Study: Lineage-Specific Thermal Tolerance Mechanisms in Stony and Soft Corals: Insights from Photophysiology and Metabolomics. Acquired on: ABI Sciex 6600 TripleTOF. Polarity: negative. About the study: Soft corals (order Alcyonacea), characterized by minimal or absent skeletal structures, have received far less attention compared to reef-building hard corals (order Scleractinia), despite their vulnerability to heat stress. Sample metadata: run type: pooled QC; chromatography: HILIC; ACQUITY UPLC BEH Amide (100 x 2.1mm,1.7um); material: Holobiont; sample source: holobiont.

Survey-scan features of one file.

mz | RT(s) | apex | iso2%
93.009 | 464 | 4.1e6 | -
99.020 | 464 | 8.9e6 | -
115.051 | 466 | 2.5e6 | -
116.025 | 467 | 2.8e6 | -
116.929 | 468 | 1.0e7 | -
91.030 | 468 | 6.6e6 | -
106.041 | 468 | 5.8e6 | -
109.041 | 468 | 2.0e6 | -
82.030 | 468 | 2.7e6 | -
99.020 | 470 | 8.9e6 | -
93.009 | 471 | 4.3e6 | -
95.025 | 471 | 1.7e6 | -
122.036 | 471 | 1.4e6 | -
113.036 | 472 | 1.9e6 | -
91.030 | 473 | 6.4e6 | -
116.929 | 474 | 9.7e6 | -
124.052 | 474 | 1.9e6 | -
447.035 | 474 | 1.1e6 | -
82.041 | 475 | 4.9e6 | -
122.036 | 475 | 1.3e6 | -
115.051 | 478 | 2.4e6 | -
98.025 | 478 | 2.1e6 | -
91.030 | 479 | 6.0e6 | -
113.036 | 479 | 1.7e6 | -
122.036 | 479 | 1.4e6 | -
93.009 | 480 | 3.7e6 | -
90.010 | 480 | 1.7e6 | -
115.051 | 480 | 2.1e6 | -
93.009 | 482 | 3.8e6 | -
99.020 | 484 | 8.9e6 | -
116.025 | 485 | 2.3e6 | -
75.009 | 485 | 1.8e6 | -
89.015 | 485 | 1.4e6 | -
184.010 | 486 | 3.7e6 | -
374.992 | 486 | 9.2e5 | -
441.018 | 486 | 8.0e5 | -
91.030 | 486 | 5.5e6 | -
122.036 | 486 | 1.3e6 | -
218.006 | 487 | 9.7e5 | -
523.021 | 487 | 6.6e5 | -
343.037 | 488 | 1.6e6 | -
359.015 | 488 | 2.4e6 | -
75.009 | 488 | 2.0e6 | -
283.029 | 488 | 2.0e6 | -
217.003 | 489 | 1.4e7 | -
203.023 | 489 | 2.7e6 | -
82.030 | 490 | 2.5e6 | -
174.993 | 490 | 1.1e6 | -
113.036 | 490 | 1.7e6 | -
117.929 | 491 | 1.7e6 | -
79.030 | 492 | 2.6e6 | -
98.025 | 492 | 2.0e6 | -
114.934 | 492 | 9.4e5 | -
195.906 | 493 | 6.0e6 | 3
115.051 | 493 | 2.3e6 | -
75.009 | 493 | 2.0e6 | -
192.911 | 493 | 2.0e6 | -
196.904 | 494 | 2.0e6 | -
100.004 | 494 | 1.8e6 | -
91.030 | 494 | 5.1e6 | -
117.929 | 494 | 2.1e6 | -
122.036 | 494 | 1.2e6 | -
89.015 | 494 | 9.3e5 | -
113.036 | 496 | 1.7e6 | -
99.020 | 496 | 9.2e6 | -
79.030 | 496 | 2.7e6 | -
87.020 | 497 | 3.9e6 | -
98.025 | 497 | 2.2e6 | -
75.009 | 497 | 2.1e6 | -
90.010 | 497 | 1.5e6 | -
100.004 | 498 | 1.8e6 | -
113.036 | 500 | 1.7e6 | -
99.020 | 501 | 8.6e6 | -
93.009 | 501 | 3.1e6 | -
91.030 | 502 | 5.3e6 | -
98.025 | 502 | 2.1e6 | -
99.020 | 504 | 8.8e6 | -
112.015 | 504 | 3.1e6 | -
82.030 | 504 | 2.3e6 | -
122.036 | 504 | 1.2e6 | -
116.929 | 506 | 9.5e6 | -
109.041 | 506 | 1.6e6 | -
114.020 | 507 | 1.4e6 | -
91.030 | 508 | 5.0e6 | -
90.010 | 508 | 1.2e6 | -
99.020 | 508 | 8.7e6 | -
112.999 | 508 | 1.2e6 | -
75.009 | 510 | 2.1e6 | -
113.036 | 510 | 1.6e6 | -
96.970 | 510 | 1.5e6 | -
114.020 | 511 | 1.5e6 | -
109.041 | 513 | 1.7e6 | -
98.025 | 514 | 2.2e6 | -
122.036 | 514 | 9.9e5 | -
99.020 | 514 | 8.7e6 | -
100.004 | 514 | 1.9e6 | -
113.036 | 514 | 1.7e6 | -
124.052 | 514 | 1.6e6 | -
818.262 | 515 | 4.7e6 | -
115.051 | 515 | 2.5e6 | -
82.030 | 515 | 2.5e6 | -
829.250 | 515 | 1.2e6 | -
103.015 | 516 | 2.5e6 | -
75.009 | 516 | 2.4e6 | -
899.288 | 516 | 1.0e6 | -
75.009 | 518 | 2.3e6 | -
122.036 | 519 | 9.7e5 | -
79.030 | 520 | 1.8e6 | -
116.025 | 521 | 1.8e6 | -
112.999 | 522 | 1.4e6 | -
99.020 | 523 | 8.4e6 | -
111.020 | 523 | 1.2e6 | -
87.020 | 524 | 3.3e6 | -
75.009 | 524 | 2.3e6 | -
115.051 | 524 | 2.3e6 | -
109.041 | 524 | 1.6e6 | -
78.959 | 524 | 1.2e6 | -
79.030 | 524 | 1.8e6 | -
113.036 | 524 | 1.7e6 | -
122.036 | 525 | 9.8e5 | -
116.929 | 526 | 8.6e6 | -
99.020 | 526 | 8.3e6 | -
100.004 | 526 | 1.9e6 | -
82.041 | 527 | 5.3e6 | -
91.030 | 527 | 4.0e6 | -
114.020 | 527 | 1.5e6 | -
75.009 | 528 | 2.4e6 | -
98.025 | 528 | 2.1e6 | -
116.929 | 529 | 9.5e6 | -
115.051 | 529 | 2.3e6 | -
82.041 | 530 | 5.1e6 | -
82.030 | 530 | 2.1e6 | -
122.036 | 530 | 9.5e5 | -
112.015 | 531 | 2.6e6 | -
78.959 | 531 | 1.4e6 | -
91.030 | 532 | 3.8e6 | -
75.009 | 532 | 2.3e6 | -
96.970 | 532 | 2.2e6 | -
112.015 | 534 | 2.5e6 | -
96.970 | 534 | 2.1e6 | -
338.893 | 534 | 2.1e6 | -
87.020 | 535 | 3.2e6 | -
124.052 | 535 | 1.5e6 | -
115.051 | 536 | 2.3e6 | -
99.020 | 537 | 7.9e6 | -
85.007 | 537 | 6.6e5 | -
98.025 | 538 | 2.0e6 | -
122.036 | 538 | 8.6e5 | -
116.929 | 539 | 7.4e6 | -
115.051 | 539 | 2.2e6 | -
135.020 | 540 | 8.8e5 | -
78.959 | 540 | 1.3e6 | -
114.020 | 541 | 1.6e6 | -
87.020 | 542 | 3.2e6 | -
112.015 | 542 | 2.6e6 | -
96.970 | 542 | 1.8e6 | -
100.004 | 543 | 2.0e6 | -
91.030 | 544 | 3.5e6 | -
87.020 | 544 | 3.2e6 | -
75.009 | 544 | 2.5e6 | -
82.030 | 544 | 1.9e6 | -
124.052 | 544 | 1.4e6 | -
94.981 | 544 | 1.4e6 | -
115.051 | 544 | 2.2e6 | -
116.929 | 545 | 7.3e6 | -
92.025 | 547 | 1.6e7 | -
112.015 | 547 | 2.7e6 | -
78.959 | 547 | 1.1e6 | -
83.025 | 548 | 1.6e7 | -
99.020 | 548 | 8.0e6 | -
98.025 | 548 | 2.1e6 | -
85.007 | 548 | 8.1e5 | -
114.020 | 550 | 1.5e6 | -
100.004 | 551 | 1.8e6 | -
124.052 | 551 | 1.5e6 | -
122.036 | 551 | 9.3e5 | -
99.020 | 552 | 7.5e6 | -
116.929 | 552 | 7.4e6 | -
115.051 | 552 | 2.3e6 | -
96.970 | 552 | 1.5e6 | -
114.020 | 555 | 1.4e6 | -
122.036 | 555 | 8.0e5 | -
92.025 | 556 | 1.5e7 | -
116.929 | 557 | 6.9e6 | -
87.020 | 557 | 3.4e6 | -
78.959 | 557 | 1.1e6 | -
91.030 | 558 | 3.8e6 | -
75.009 | 558 | 2.4e6 | -
82.030 | 558 | 1.8e6 | -
92.025 | 558 | 1.5e7 | -
83.025 | 559 | 1.5e7 | -
98.025 | 559 | 2.1e6 | -
258.927 | 561 | 6.5e5 | -
82.041 | 562 | 5.4e6 | -
91.030 | 562 | 3.6e6 | -
87.020 | 562 | 3.5e6 | -
75.009 | 562 | 2.4e6 | -
116.025 | 562 | 1.7e6 | -
115.051 | 563 | 2.1e6 | -
112.015 | 564 | 2.7e6 | -
92.025 | 564 | 1.5e7 | -
165.019 | 564 | 1.7e6 | -
98.025 | 566 | 2.1e6 | -
116.929 | 566 | 8.1e6 | -
99.020 | 566 | 7.9e6 | -
78.959 | 566 | 1.0e6 | -
135.945 | 567 | 1.9e6 | -
79.030 | 568 | 1.6e6 | -
113.036 | 568 | 1.5e6 | -
124.052 | 568 | 1.4e6 | -
121.030 | 569 | 9.6e5 | -
350.860 | 569 | 8.8e5 | -
91.030 | 570 | 3.7e6 | -
116.929 | 571 | 8.5e6 | -
99.020 | 571 | 7.7e6 | -
273.883 | 571 | 9.8e5 | -
82.030 | 572 | 2.0e6 | -
113.036 | 572 | 1.8e6 | -
92.025 | 573 | 1.6e7 | -
122.036 | 573 | 9.1e5 | -
116.025 | 574 | 1.6e6 | -
114.020 | 574 | 1.6e6 | -
272.883 | 574 | 4.4e6 | -
103.015 | 574 | 2.3e6 | -
100.004 | 574 | 2.2e6 | -
113.036 | 574 | 1.6e6 | -
137.941 | 574 | 7.4e5 | -
184.938 | 574 | 7.1e5 | -
92.025 | 575 | 1.5e7 | -
124.052 | 575 | 1.5e6 | -
98.025 | 576 | 2.4e6 | -
82.041 | 576 | 5.8e6 | -
75.009 | 576 | 2.6e6 | -
96.970 | 578 | 1.3e6 | -
100.004 | 578 | 2.4e6 | -
86.025 | 578 | 7.9e5 | -
109.041 | 579 | 1.5e6 | -
75.009 | 580 | 2.4e6 | -
79.030 | 580 | 1.8e6 | -
91.030 | 580 | 3.9e6 | -
82.030 | 582 | 2.2e6 | -
114.020 | 582 | 1.6e6 | -
113.036 | 582 | 1.7e6 | -
124.052 | 582 | 1.3e6 | -
75.009 | 583 | 2.7e6 | -
115.051 | 585 | 2.4e6 | -
79.030 | 585 | 1.9e6 | -
83.025 | 586 | 1.6e7 | -
99.020 | 586 | 7.9e6 | -
124.052 | 586 | 1.4e6 | -
99.020 | 588 | 7.5e6 | -
164.035 | 588 | 1.1e6 | -
83.025 | 588 | 1.5e7 | -
87.020 | 589 | 4.6e6 | -
166.984 | 589 | 3.8e6 | -
93.009 | 589 | 2.8e6 | -
113.036 | 589 | 1.9e6 | -
233.924 | 590 | 1.8e6 | -
370.869 | 590 | 8.6e5 | -
72.009 | 590 | 8.5e5 | -
232.925 | 590 | 1.1e7 | -
173.958 | 590 | 4.0e6 | -
155.947 | 590 | 1.9e6 | -
234.922 | 590 | 1.3e6 | -
293.891 | 590 | 8.9e5 | -
178.984 | 590 | 7.1e5 | -
227.005 | 590 | 7.1e5 | -
292.892 | 591 | 4.3e6 | -
128.968 | 591 | 1.4e6 | -
156.944 | 591 | 1.3e6 | -
304.928 | 591 | 9.0e5 | -
106.041 | 592 | 5.5e6 | -
113.036 | 592 | 1.9e6 | -
95.025 | 592 | 1.7e6 | -
244.961 | 592 | 9.4e5 | -
87.020 | 592 | 6.7e6 | -
196.994 | 592 | 3.1e6 | -
310.902 | 592 | 1.2e6 | -
208.935 | 593 | 1.2e6 | -
91.030 | 594 | 7.4e6 | -
82.041 | 594 | 5.7e6 | -
93.009 | 594 | 4.4e6 | -
115.051 | 594 | 2.8e6 | -
98.025 | 594 | 2.8e6 | -
95.025 | 595 | 2.0e6 | -
90.010 | 595 | 1.8e6 | -
486.250 | 595 | 1.0e6 | -
256.961 | 595 | 7.7e5 | -
124.052 | 596 | 1.8e6 | -
87.020 | 596 | 1.0e7 | -
91.030 | 596 | 9.7e6 | -
99.020 | 596 | 8.4e6 | -
106.041 | 596 | 7.5e6 | -
126.970 | 596 | 6.6e6 | -
246.981 | 596 | 7.4e5 | -
254.961 | 596 | 6.7e5 | -
98.025 | 597 | 3.0e6 | -
105.046 | 597 | 1.7e6 | -
95.025 | 598 | 2.2e6 | -
109.041 | 598 | 2.2e6 | -
74.025 | 599 | 1.4e6 | -
83.025 | 600 | 1.6e7 | -
91.030 | 600 | 1.2e7 | -
87.020 | 600 | 1.1e7 | -
79.030 | 600 | 7.4e6 | -
95.025 | 600 | 2.2e6 | -
86.000 | 601 | 2.3e6 | -
105.046 | 604 | 2.5e6 | -
82.041 | 604 | 6.0e6 | -
98.025 | 604 | 3.1e6 | -
115.051 | 605 | 2.8e6 | -
95.025 | 605 | 2.7e6 | -
254.031 | 605 | 8.4e5 | -
106.041 | 606 | 9.8e6 | -
135.020 | 606 | 7.9e6 | -
73.041 | 606 | 9.6e5 | -
93.010 | 608 | 7.3e6 | -
108.020 | 608 | 3.0e6 | -
118.041 | 608 | 2.4e6 | -
109.004 | 609 | 2.6e6 | -
279.233 | 609 | 7.3e5 | -
281.249 | 609 | 7.0e5 | -
87.020 | 610 | 1.4e7 | -
106.041 | 610 | 1.2e7 | -
86.000 | 610 | 3.4e6 | -
76.970 | 610 | 1.6e6 | -
134.047 | 610 | 8.9e5 | -
135.020 | 610 | 9.1e6 | -
122.000 | 610 | 2.3e6 | -
86.025 | 610 | 2.1e6 | -
79.030 | 611 | 1.1e7 | -
109.004 | 612 | 3.5e6 | -
109.041 | 612 | 3.1e6 | -
336.899 | 612 | 1.5e6 | -
105.046 | 612 | 3.5e6 | -
118.965 | 612 | 9.8e5 | -
93.009 | 614 | 1.1e7 | -
94.981 | 614 | 7.7e6 | -
82.041 | 614 | 5.9e6 | -
112.015 | 614 | 3.8e6 | -
95.025 | 614 | 3.0e6 | -
122.000 | 614 | 2.9e6 | -
339.927 | 614 | 7.4e5 | -
99.020 | 615 | 8.8e6 | -
109.004 | 615 | 3.7e6 | -
276.932 | 615 | 1.4e6 | -
258.921 | 616 | 2.1e6 | -
94.981 | 617 | 1.1e7 | -
76.970 | 617 | 3.4e6 | -
121.004 | 617 | 2.2e6 | -
108.020 | 618 | 4.0e6 | -
95.980 | 618 | 6.8e5 | -
87.020 | 618 | 1.1e7 | -
116.929 | 620 | 9.2e6 | -
109.004 | 621 | 6.1e6 | -
95.025 | 623 | 2.6e6 | -
110.000 | 623 | 2.4e6 | -
79.030 | 624 | 9.5e6 | -
108.020 | 624 | 8.5e6 | -
114.010 | 624 | 2.1e6 | -
106.041 | 624 | 1.2e7 | -
122.036 | 624 | 2.7e6 | -
105.046 | 624 | 2.6e6 | -
122.000 | 626 | 7.3e6 | -
109.004 | 626 | 6.7e6 | -
128.968 | 627 | 1.0e7 | -
118.005 | 627 | 8.0e6 | -
108.020 | 628 | 5.3e6 | -
385.125 | 628 | 7.3e5 | -
135.945 | 630 | 9.9e6 | -
305.820 | 630 | 6.6e5 | -
109.004 | 631 | 6.6e6 | -
82.041 | 631 | 4.7e6 | -
137.941 | 631 | 4.1e6 | 15
188.398 | 631 | 2.7e6 | -
108.020 | 632 | 8.4e6 | -
104.025 | 632 | 1.9e6 | -
377.804 | 632 | 1.3e6 | -
161.914 | 632 | 6.8e5 | -
135.945 | 633 | 9.6e6 | -
304.812 | 633 | 1.1e6 | -
106.041 | 634 | 1.3e7 | -
110.940 | 634 | 3.9e6 | -
136.943 | 634 | 3.0e6 | -
105.046 | 634 | 2.8e6 | -
85.007 | 634 | 1.4e6 | -
184.000 | 634 | 1.1e6 | -
110.000 | 634 | 2.7e6 | -
99.020 | 635 | 8.7e6 | -
108.020 | 635 | 6.9e6 | -
82.041 | 636 | 5.2e6 | -
90.010 | 637 | 1.5e7 | -
79.030 | 637 | 1.2e7 | -
116.025 | 637 | 9.4e6 | -
89.014 | 637 | 5.7e6 | -
93.009 | 640 | 1.1e7 | -
79.030 | 642 | 1.1e7 | -
106.041 | 642 | 1.3e7 | -
87.020 | 642 | 9.6e6 | -
99.020 | 642 | 9.2e6 | -
